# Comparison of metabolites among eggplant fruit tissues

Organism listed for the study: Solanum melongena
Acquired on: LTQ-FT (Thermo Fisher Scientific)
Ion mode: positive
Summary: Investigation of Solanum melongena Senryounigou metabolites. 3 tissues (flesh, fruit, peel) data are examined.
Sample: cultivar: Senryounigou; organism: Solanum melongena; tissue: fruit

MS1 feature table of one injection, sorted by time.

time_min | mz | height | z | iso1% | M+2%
48.00 | 1119.695 | 2.4e3 | - | - | -
48.00 | 811.446 | 5.0e2 | - | - | -
48.10 | 377.041 | 2.2e3 | - | - | -
48.10 | 378.016 | 2.1e3 | - | - | -
48.10 | 382.029 | 1.2e3 | - | - | -
48.14 | 1140.745 | 1.9e3 | - | - | -
48.14 | 376.048 | 1.4e3 | - | - | -
48.14 | 1119.825 | 1.2e3 | - | - | -
48.14 | 1102.616 | 1.0e3 | - | - | -
48.14 | 1102.833 | 8.8e2 | - | - | -
48.14 | 188.018 | 6.0e2 | - | - | -
48.19 | 235.177 | 2.4e3 | 1 | 27 | -
48.19 | 551.853 | 1.6e3 | - | - | -
48.19 | 1123.818 | 1.4e3 | 1 | 88 | -
48.19 | 561.820 | 1.1e3 | 2 | 73 | -
48.19 | 380.027 | 1.1e3 | - | - | -
48.19 | 559.353 | 1.1e3 | - | - | -
48.19 | 886.557 | 9.8e2 | - | - | -
48.19 | 709.500 | 9.3e2 | - | - | -
48.19 | 1139.484 | 8.2e2 | - | - | -
48.19 | 376.053 | 8.1e2 | - | - | -
48.19 | 379.032 | 6.9e2 | - | - | -
48.19 | 561.840 | 6.6e2 | - | - | -
48.23 | 378.016 | 2.7e3 | - | - | -
48.23 | 1139.568 | 2.3e3 | - | - | -
48.23 | 1123.589 | 2.2e3 | 1 | 71 | -
48.23 | 376.019 | 2.1e3 | 1 | 28 | -
48.23 | 625.458 | 1.7e3 | - | - | -
48.23 | 760.513 | 1.7e3 | - | - | -
48.23 | 1135.750 | 1.6e3 | - | - | -
48.23 | 1133.835 | 1.3e3 | - | - | -
48.23 | 380.022 | 1.3e3 | - | - | -
48.23 | 569.806 | 9.7e2 | - | - | -
48.23 | 743.510 | 9.6e2 | - | - | -
48.23 | 778.515 | 9.3e2 | - | - | -
48.23 | 1125.630 | 9.1e2 | - | - | -
48.23 | 1118.863 | 8.2e2 | - | - | -
48.27 | 1123.760 | 2.3e3 | - | - | -
48.27 | 1132.790 | 2.0e3 | 1 | 73 | -
48.27 | 1101.610 | 1.6e3 | - | - | -
48.27 | 811.919 | 1.6e3 | - | - | -
48.27 | 391.296 | 1.3e3 | - | - | -
48.27 | 188.016 | 1.2e3 | - | - | -
48.27 | 1102.537 | 1.0e3 | - | - | -
48.27 | 871.523 | 9.5e2 | - | - | -
48.27 | 760.498 | 9.1e2 | - | - | -
48.27 | 1132.878 | 9.1e2 | - | - | -
48.27 | 1101.435 | 8.0e2 | - | - | -
48.27 | 235.169 | 8.0e2 | - | - | -
48.27 | 685.449 | 6.9e2 | - | - | -
48.27 | 189.015 | 6.4e2 | - | - | -
48.32 | 1123.737 | 2.6e3 | - | - | -
48.32 | 1123.595 | 2.6e3 | 1 | 60 | -
48.32 | 683.465 | 1.4e3 | - | - | -
48.32 | 1124.786 | 1.2e3 | - | - | -
48.32 | 1132.661 | 1.2e3 | - | - | -
48.32 | 1125.744 | 1.1e3 | - | - | -
48.32 | 377.033 | 9.6e2 | - | - | -
48.32 | 1123.470 | 7.9e2 | - | - | -
48.36 | 541.281 | 1.5e3 | - | - | -
48.36 | 1132.566 | 1.1e3 | - | - | -
48.36 | 1143.659 | 9.0e2 | - | - | -
48.41 | 1141.619 | 1.2e3 | - | - | -
48.41 | 304.641 | 1.2e3 | - | - | -
48.41 | 1104.707 | 9.9e2 | - | - | -
48.41 | 810.828 | 9.4e2 | - | - | -
48.41 | 709.466 | 8.2e2 | - | - | -
48.46 | 610.260 | 9.4e2 | - | - | -
48.46 | 376.015 | 7.7e2 | - | - | -
48.55 | 1121.732 | 9.9e2 | - | - | -
48.60 | 1124.763 | 1.7e3 | - | - | -
48.60 | 1139.524 | 1.2e3 | - | - | -
48.64 | 700.491 | 1.1e3 | - | - | -
48.64 | 745.493 | 1.0e3 | - | - | -
48.64 | 1119.553 | 5.9e2 | - | - | -
48.64 | 708.432 | 5.5e2 | - | - | -
48.64 | 610.249 | 4.9e2 | - | - | -
48.69 | 1118.631 | 1.5e3 | - | - | -
48.69 | 1126.714 | 9.7e2 | - | - | -
48.69 | 1119.650 | 8.7e2 | - | - | -
48.69 | 726.474 | 6.6e2 | - | - | -
48.69 | 1124.411 | 6.2e2 | - | - | -
48.74 | 1123.433 | 1.0e3 | - | - | -
48.74 | 376.008 | 6.1e2 | - | - | -
48.78 | 1133.710 | 1.8e3 | - | - | -
48.78 | 810.874 | 9.6e2 | - | - | -
48.78 | 811.400 | 7.6e2 | - | - | -
48.83 | 1123.862 | 7.9e2 | - | - | -
48.83 | 778.479 | 6.0e2 | - | - | -
48.83 | 380.047 | 5.8e2 | - | - | -
48.87 | 381.036 | 1.3e3 | - | - | -
48.87 | 309.242 | 1.1e3 | - | - | -
48.87 | 562.322 | 9.5e2 | - | - | -
48.87 | 1125.598 | 8.2e2 | - | - | -
49.01 | 702.213 | 1.3e3 | - | - | -
49.01 | 761.518 | 1.1e3 | - | - | -
49.01 | 743.450 | 6.8e2 | - | - | -
49.01 | 391.277 | 6.1e2 | - | - | -
49.06 | 1124.822 | 1.0e3 | - | - | -
49.06 | 700.535 | 9.9e2 | - | - | -
49.06 | 743.526 | 8.2e2 | - | - | -
49.10 | 1123.779 | 1.1e3 | - | - | -
49.10 | 382.030 | 9.0e2 | - | - | -
49.10 | 1141.617 | 7.4e2 | - | - | -
49.15 | 1123.595 | 2.0e3 | - | - | -
49.15 | 236.178 | 6.6e2 | - | - | -
49.15 | 625.288 | 5.7e2 | - | - | -
49.20 | 378.016 | 1.8e3 | - | - | -
49.20 | 1125.646 | 1.3e3 | - | - | -
49.20 | 551.854 | 1.3e3 | - | - | -
49.20 | 1120.694 | 1.1e3 | - | - | -
49.20 | 1102.615 | 8.6e2 | - | - | -
49.20 | 685.501 | 5.2e2 | - | - | -
49.26 | 1125.516 | 9.0e2 | - | - | -
49.30 | 1494.506 | 1.1e3 | - | - | -
49.30 | 811.919 | 9.7e2 | - | - | -
49.35 | 778.564 | 1.2e3 | - | - | -
49.35 | 1119.632 | 7.6e2 | - | - | -
49.35 | 1118.903 | 6.8e2 | - | - | -
49.35 | 778.457 | 5.8e2 | - | - | -
49.40 | 1139.483 | 9.1e2 | 1 | 65 | -
49.40 | 743.542 | 5.4e2 | - | - | -
49.40 | 778.516 | 5.4e2 | - | - | -
49.44 | 745.493 | 1.2e3 | - | - | -
49.44 | 1101.867 | 5.7e2 | - | - | -
49.49 | 732.563 | 1.9e3 | - | - | -
49.49 | 280.264 | 1.6e3 | - | - | -
49.54 | 1133.710 | 2.2e3 | - | - | -
49.54 | 1118.552 | 6.4e2 | - | - | -
49.58 | 381.036 | 1.6e3 | - | - | -
49.58 | 733.566 | 1.6e3 | - | - | -
49.58 | 378.050 | 9.2e2 | - | - | -
49.58 | 1132.874 | 7.7e2 | 1 | 71 | -
49.58 | 738.507 | 7.5e2 | - | - | -
49.58 | 1124.787 | 7.2e2 | - | - | -
49.58 | 1119.600 | 5.4e2 | - | - | -
49.58 | 377.034 | 4.3e2 | - | - | -
49.63 | 391.275 | 7.0e2 | - | - | -
49.63 | 1119.660 | 6.2e2 | - | - | -
49.63 | 726.546 | 5.2e2 | - | - | -
49.68 | 1081.611 | 1.0e3 | - | - | -
49.68 | 1103.757 | 5.9e2 | - | - | -
49.72 | 1103.719 | 1.7e3 | - | - | -
49.72 | 610.298 | 9.0e2 | - | - | -
49.72 | 1125.562 | 5.5e2 | - | - | -
49.77 | 711.517 | 5.6e2 | - | - | -
49.77 | 391.293 | 4.4e2 | - | - | -
49.82 | 810.393 | 8.0e2 | - | - | -
49.82 | 188.017 | 7.9e2 | - | - | -
49.82 | 561.831 | 5.5e2 | - | - | -
49.87 | 1132.644 | 8.1e2 | - | - | -
49.91 | 1124.708 | 3.0e3 | - | - | -
49.91 | 1143.662 | 1.3e3 | - | - | -
49.91 | 1133.877 | 6.3e2 | - | - | -
49.91 | 189.015 | 5.5e2 | - | - | -
49.96 | 1133.661 | 1.1e3 | - | - | -
49.96 | 309.998 | 8.4e2 | - | - | -
49.96 | 609.243 | 5.5e2 | - | - | -
49.96 | 378.053 | 5.1e2 | - | - | -
50.01 | 1118.650 | 1.2e3 | - | - | -
50.01 | 1083.686 | 9.7e2 | - | - | -
50.01 | 236.178 | 7.2e2 | - | - | -
50.01 | 1134.797 | 7.0e2 | - | - | -
50.01 | 1123.470 | 6.7e2 | - | - | -
50.05 | 541.281 | 1.9e3 | - | - | -
50.05 | 304.640 | 9.2e2 | - | - | -
50.05 | 570.326 | 9.0e2 | - | - | -
50.10 | 435.251 | 1.1e3 | - | - | -
50.10 | 810.942 | 9.3e2 | - | - | -
50.10 | 1123.434 | 6.0e2 | - | - | -
50.15 | 379.038 | 3.1e3 | - | - | -
50.15 | 1119.654 | 8.8e2 | - | - | -
50.15 | 1118.601 | 7.5e2 | - | - | -
50.15 | 117.589 | 7.0e2 | - | - | -
50.15 | 559.353 | 6.8e2 | - | - | -
50.15 | 743.526 | 5.9e2 | - | - | -
50.15 | 1103.646 | 5.8e2 | - | - | -
50.20 | 1121.639 | 6.2e2 | - | - | -
50.20 | 376.010 | 6.0e2 | - | - | -
50.20 | 188.018 | 5.9e2 | - | - | -
50.20 | 810.853 | 5.2e2 | - | - | -
50.20 | 726.491 | 4.6e2 | - | - | -
50.24 | 469.354 | 2.1e3 | - | - | -
50.24 | 683.464 | 1.4e3 | - | - | -
50.24 | 1118.858 | 9.5e2 | - | - | -
50.24 | 779.571 | 5.6e2 | - | - | -
50.29 | 376.019 | 1.7e3 | 1 | 29 | 108
50.29 | 551.853 | 1.3e3 | - | - | -
50.29 | 377.043 | 1.2e3 | - | - | -
50.29 | 1140.527 | 8.9e2 | - | - | -
50.29 | 810.960 | 7.9e2 | - | - | -
50.34 | 1124.600 | 1.0e3 | - | - | -
50.34 | 626.280 | 7.6e2 | - | - | -
50.34 | 1124.872 | 4.3e2 | - | - | -
50.39 | 609.268 | 1.2e3 | - | - | -
50.39 | 1134.711 | 9.7e2 | - | - | -
50.39 | 611.288 | 7.8e2 | - | - | -
50.39 | 391.290 | 5.8e2 | - | - | -
50.43 | 709.465 | 5.6e2 | - | - | -
50.48 | 1141.620 | 1.3e3 | - | - | -
50.48 | 1140.793 | 7.1e2 | - | - | -
50.48 | 1118.550 | 6.8e2 | 1 | 100 | -
50.48 | 778.480 | 4.7e2 | - | - | -
50.48 | 379.029 | 4.3e2 | - | - | -
50.58 | 1118.647 | 1.2e3 | - | - | -
50.62 | 885.554 | 9.2e2 | - | - | -
50.62 | 392.288 | 8.2e2 | - | - | -
50.62 | 1147.764 | 6.6e2 | - | - | -
50.62 | 610.308 | 6.4e2 | - | - | -
50.72 | 1135.752 | 1.2e3 | - | - | -
50.77 | 1133.711 | 2.0e3 | - | - | -
50.77 | 1124.823 | 1.2e3 | - | - | -
50.77 | 1123.781 | 1.2e3 | 1 | 97 | -
50.77 | 1494.512 | 1.1e3 | - | - | -
50.77 | 1119.630 | 9.5e2 | - | - | -
50.77 | 376.060 | 5.1e2 | - | - | -
50.81 | 188.017 | 7.9e2 | - | - | -
50.86 | 1132.565 | 7.9e2 | - | - | -
50.86 | 1123.472 | 5.6e2 | - | - | -
50.91 | 236.185 | 1.8e3 | - | - | -
50.91 | 810.350 | 5.4e2 | - | - | -
50.96 | 510.355 | 1.0e3 | - | - | -
50.96 | 1132.874 | 9.0e2 | - | - | -
50.96 | 743.469 | 8.0e2 | - | - | -
50.96 | 1125.627 | 6.6e2 | - | - | -
50.96 | 609.243 | 5.2e2 | - | - | -
51.00 | 1101.607 | 1.0e3 | - | - | -
51.00 | 1104.710 | 1.0e3 | - | - | -
51.05 | 1133.666 | 8.5e2 | - | - | -
51.05 | 569.816 | 6.4e2 | - | - | -
51.05 | 709.515 | 5.8e2 | - | - | -
51.10 | 117.590 | 7.6e2 | - | - | -
51.15 | 810.896 | 7.7e2 | - | - | -
51.19 | 778.582 | 9.2e2 | - | - | -
51.19 | 1132.661 | 8.0e2 | - | - | -
51.19 | 188.017 | 6.4e2 | - | - | -
51.19 | 709.500 | 5.6e2 | - | - | -
51.24 | 740.523 | 1.6e3 | - | - | -
51.24 | 700.536 | 1.4e3 | - | - | -
51.24 | 569.827 | 1.2e3 | - | - | -
51.24 | 700.491 | 1.1e3 | - | - | -
51.24 | 1139.480 | 1.0e3 | - | - | -
51.24 | 188.013 | 5.3e2 | - | - | -
51.24 | 189.012 | 5.3e2 | - | - | -
51.28 | 1139.741 | 3.0e3 | - | - | -
51.28 | 1118.775 | 2.9e3 | - | - | -
51.28 | 376.019 | 2.9e3 | - | - | -
51.28 | 1123.593 | 2.0e3 | - | - | -
51.28 | 725.496 | 1.6e3 | - | - | -
51.28 | 609.267 | 1.4e3 | - | - | -
51.28 | 1102.626 | 1.3e3 | - | - | -
51.28 | 610.258 | 1.2e3 | - | - | -
51.28 | 810.440 | 1.1e3 | - | - | -
51.28 | 1132.650 | 1.1e3 | - | - | -
51.28 | 117.589 | 9.1e2 | - | - | -
51.28 | 743.451 | 8.8e2 | - | - | -
51.28 | 778.516 | 7.8e2 | - | - | -
51.28 | 1123.434 | 6.5e2 | - | - | -
51.28 | 379.049 | 6.3e2 | - | - | -
51.28 | 610.298 | 4.5e2 | - | - | -
51.33 | 1101.578 | 1.6e3 | 1 | 70 | 40
51.33 | 1124.766 | 1.5e3 | - | - | -
51.33 | 778.498 | 1.4e3 | - | - | -
51.33 | 380.023 | 1.1e3 | - | - | -
51.33 | 559.353 | 1.1e3 | - | - | -
51.33 | 1315.741 | 1.1e3 | - | - | -
51.33 | 189.015 | 8.7e2 | - | - | -
51.33 | 1101.828 | 8.6e2 | 1 | 92 | -
51.33 | 550.830 | 8.4e2 | - | - | -
51.33 | 1132.615 | 8.3e2 | - | - | -
51.33 | 727.491 | 6.0e2 | - | - | -
51.37 | 728.523 | 3.0e3 | - | - | -
51.37 | 378.016 | 2.9e3 | - | - | -
51.37 | 716.523 | 2.3e3 | 1 | 66 | -
51.37 | 376.024 | 2.2e3 | 1 | 33 | -
51.37 | 738.509 | 1.2e3 | - | - | -
51.37 | 236.180 | 1.2e3 | - | - | -
51.37 | 609.230 | 1.1e3 | - | - | -
51.37 | 885.553 | 1.0e3 | - | - | -
51.37 | 1141.748 | 9.9e2 | - | - | -
51.37 | 1124.782 | 9.8e2 | - | - | -
51.37 | 379.045 | 9.2e2 | - | - | -
51.37 | 1119.602 | 8.8e2 | - | - | -
51.37 | 1119.653 | 8.1e2 | - | - | -
51.37 | 1125.515 | 8.1e2 | - | - | -
51.37 | 609.320 | 7.5e2 | - | - | -
51.37 | 236.179 | 6.2e2 | - | - | -
51.42 | 1140.572 | 1.5e3 | - | - | -
51.42 | 609.267 | 1.4e3 | - | - | -
51.42 | 552.402 | 1.1e3 | - | - | -
51.42 | 304.641 | 1.1e3 | - | - | -
51.42 | 712.500 | 1.0e3 | - | - | -
51.42 | 376.053 | 5.8e2 | - | - | -
51.46 | 308.001 | 1.5e3 | - | - | -
51.46 | 740.523 | 9.8e2 | - | - | -
51.46 | 609.243 | 8.1e2 | - | - | -
51.46 | 1140.485 | 7.1e2 | - | - | -
51.51 | 607.266 | 1.2e3 | - | - | -
51.51 | 188.017 | 9.1e2 | - | - | -
51.51 | 188.018 | 7.3e2 | - | - | -
51.51 | 1120.784 | 6.7e2 | - | - | -
51.56 | 1118.630 | 1.7e3 | - | - | -
51.56 | 1102.791 | 1.5e3 | - | - | -
51.56 | 611.288 | 1.0e3 | - | - | -
51.60 | 1102.537 | 1.1e3 | - | - | -
51.60 | 1103.755 | 1.1e3 | - | - | -
51.60 | 810.460 | 9.3e2 | - | - | -
51.60 | 266.233 | 7.1e2 | - | - | -
51.65 | 833.518 | 2.0e3 | - | - | -
51.65 | 304.634 | 1.0e3 | - | - | -
51.65 | 1102.605 | 7.9e2 | - | - | -
51.65 | 379.030 | 7.8e2 | - | - | -
51.65 | 1119.869 | 5.5e2 | - | - | -
51.70 | 309.998 | 1.4e3 | - | - | -
51.70 | 249.206 | 9.0e2 | - | - | -
51.75 | 377.043 | 2.3e3 | - | - | -
51.75 | 615.498 | 2.3e3 | 1 | 45 | -
51.75 | 777.551 | 1.4e3 | - | - | -
51.80 | 540.612 | 2.4e3 | - | - | -
51.80 | 778.563 | 1.2e3 | - | - | -
51.80 | 709.500 | 7.4e2 | - | - | -
51.80 | 626.279 | 6.8e2 | - | - | -
51.84 | 956.632 | 1.1e3 | - | - | -
51.89 | 379.032 | 7.8e2 | - | - | -
51.89 | 569.818 | 6.9e2 | - | - | -
51.89 | 551.341 | 4.6e2 | - | - | -
51.94 | 716.568 | 1.2e3 | - | - | -
51.94 | 811.920 | 1.1e3 | - | - | -
51.94 | 778.582 | 9.3e2 | - | - | -
51.94 | 1118.552 | 9.1e2 | 1 | 90 | -
51.94 | 810.961 | 8.8e2 | - | - | -
51.94 | 1147.757 | 8.7e2 | - | - | -
51.94 | 738.507 | 6.2e2 | - | - | -
51.94 | 1134.712 | 5.7e2 | - | - | -
51.94 | 709.447 | 5.6e2 | - | - | -
51.98 | 1104.726 | 8.3e2 | - | - | -
51.98 | 1133.833 | 6.7e2 | - | - | -
51.98 | 235.163 | 4.8e2 | - | - | -
51.98 | 117.588 | 3.8e2 | - | - | -
52.03 | 1120.754 | 1.4e3 | - | - | -
52.03 | 743.508 | 9.3e2 | - | - | -
52.03 | 189.015 | 8.0e2 | - | - | -
52.03 | 760.513 | 7.7e2 | - | - | -
52.03 | 378.010 | 5.2e2 | - | - | -
52.08 | 1101.826 | 8.9e2 | - | - | -
52.08 | 1132.654 | 8.7e2 | - | - | -
52.08 | 235.192 | 6.0e2 | - | - | -
52.08 | 1140.782 | 4.5e2 | - | - | -
52.13 | 540.948 | 2.0e3 | - | - | -
52.13 | 559.343 | 8.6e2 | - | - | -
52.17 | 1125.710 | 1.6e3 | - | - | -
52.17 | 1123.861 | 9.5e2 | - | - | -
52.22 | 236.184 | 2.3e3 | - | - | -
52.22 | 1123.434 | 8.8e2 | - | - | -
52.22 | 810.894 | 7.0e2 | - | - | -
52.22 | 1139.486 | 6.7e2 | - | - | -
52.27 | 188.017 | 9.9e2 | - | - | -
52.27 | 304.641 | 8.3e2 | - | - | -
52.27 | 1140.526 | 6.2e2 | - | - | -
52.27 | 761.518 | 5.5e2 | - | - | -
52.27 | 778.496 | 5.0e2 | - | - | -
52.27 | 379.045 | 4.8e2 | - | - | -
52.31 | 1104.708 | 1.1e3 | - | - | -
52.36 | 235.177 | 2.2e3 | - | - | -
52.36 | 1101.788 | 1.9e3 | - | - | -
52.36 | 1118.852 | 1.1e3 | - | - | -
52.36 | 1102.829 | 8.5e2 | - | - | -
52.41 | 1118.775 | 2.4e3 | - | - | -
52.41 | 376.019 | 1.9e3 | - | - | -
52.41 | 541.281 | 1.4e3 | - | - | -
52.41 | 1101.609 | 1.3e3 | - | - | -
52.41 | 1119.632 | 9.5e2 | - | - | -
52.41 | 709.498 | 7.1e2 | - | - | -
52.46 | 1124.782 | 1.3e3 | - | - | -
52.46 | 810.871 | 1.0e3 | - | - | -
52.46 | 1118.599 | 9.5e2 | - | - | -
52.46 | 609.243 | 8.2e2 | - | - | -
52.46 | 1141.748 | 7.5e2 | - | - | -
52.46 | 810.833 | 6.9e2 | - | - | -
52.46 | 1126.651 | 6.5e2 | - | - | -
52.46 | 1124.472 | 4.4e2 | - | - | -
52.55 | 610.309 | 6.8e2 | - | - | -
52.55 | 377.022 | 5.5e2 | - | - | -
52.60 | 378.039 | 2.5e3 | - | - | -
52.60 | 117.589 | 5.8e2 | - | - | -
52.65 | 378.016 | 1.8e3 | - | - | -
52.65 | 770.577 | 1.4e3 | - | - | -
52.65 | 610.298 | 4.5e2 | - | - | -
52.69 | 377.033 | 5.3e2 | - | - | -
52.74 | 699.595 | 8.4e2 | - | - | -
52.79 | 381.036 | 1.9e3 | - | - | -
52.79 | 1102.616 | 1.2e3 | - | - | -
52.79 | 1121.640 | 1.1e3 | - | - | -
52.79 | 1121.732 | 9.2e2 | - | - | -
52.79 | 376.053 | 7.9e2 | - | - | -
52.79 | 1120.785 | 7.7e2 | - | - | -
52.79 | 1118.575 | 6.2e2 | - | - | -
52.79 | 569.827 | 5.3e2 | - | - | -
52.83 | 619.530 | 1.2e3 | - | - | -
52.83 | 117.589 | 6.8e2 | - | - | -
